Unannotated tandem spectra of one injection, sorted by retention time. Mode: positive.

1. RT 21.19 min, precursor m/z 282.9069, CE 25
m/z:
232.929,95.086,81.071,247.170,89.060,109.102,250.940,135.117,265.180,265.217,121.102,133.087,97.102,123.118
abundance:
100,76,75,64,64,63,56,53,51,48,47,46,46,37

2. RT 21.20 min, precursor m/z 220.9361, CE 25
m/z:
90.978
abundance:
100

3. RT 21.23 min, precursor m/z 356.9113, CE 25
m/z:
220.936,90.978,288.921,226.890,230.160,159.049,151.848,234.896
abundance:
100,74,28,8,7,6,6,6

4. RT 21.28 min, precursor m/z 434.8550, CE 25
m/z:
220.935,90.978,288.923,164.921,137.178,125.120
abundance:
100,57,39,10,9,8

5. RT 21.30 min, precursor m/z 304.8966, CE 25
m/z:
90.978,229.159,236.908,240.915,106.951,167.984,118.000,97.057
abundance:
100,11,9,6,5,5,5,4

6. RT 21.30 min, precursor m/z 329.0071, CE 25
m/z:
98.985,174.994,283.263,176.989,275.203,264.876,229.228,125.098,211.868,107.086,232.930,261.000,144.119,166.012
abundance:
100,20,12,10,7,5,5,5,5,5,5,5,5,4

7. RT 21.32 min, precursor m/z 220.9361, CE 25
m/z:
90.978
abundance:
100

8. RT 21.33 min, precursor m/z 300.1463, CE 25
m/z:
300.146,234.961,216.951,81.071,246.231,265.179,89.060,231.911,133.086,181.129,123.117
abundance:
100,6,5,3,3,3,3,2,2,2,2

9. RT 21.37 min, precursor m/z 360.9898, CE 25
m/z:
228.024,129.019,116.053,296.936,278.926,232.929,185.082,110.915,144.866,164.923,163.034,250.941,214.831,82.993
abundance:
100,77,69,51,49,47,41,41,39,38,38,32,31,30

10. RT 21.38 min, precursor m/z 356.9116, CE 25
m/z:
220.935,90.978,288.924,244.903,226.891,228.758,112.133,110.898,130.952
abundance:
100,47,30,12,9,8,6,6,5

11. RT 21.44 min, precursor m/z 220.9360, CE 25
m/z:
90.978,203.179,133.102
abundance:
100,3,2

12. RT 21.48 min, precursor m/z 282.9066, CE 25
m/z:
89.060,232.928,265.181,95.086,250.940,265.217,135.118,247.170,81.071,109.102,97.102,133.086,121.102,83.086
abundance:
100,94,93,80,79,67,63,62,60,59,56,53,53,49

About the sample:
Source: Mus musculus
Mass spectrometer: Thermo Q Exactive Plus Orbitrap
This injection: genotype: LBP overexpression knock-in (LBP KI/KI); treatment: normal diet; material: liver; method: positive mode, reversed phase C18; time: 16 weeks; chromatography: Reversed phase; ACQUITY UPLC CSH C18 (100 x 2.1mm,1.7um)
Study: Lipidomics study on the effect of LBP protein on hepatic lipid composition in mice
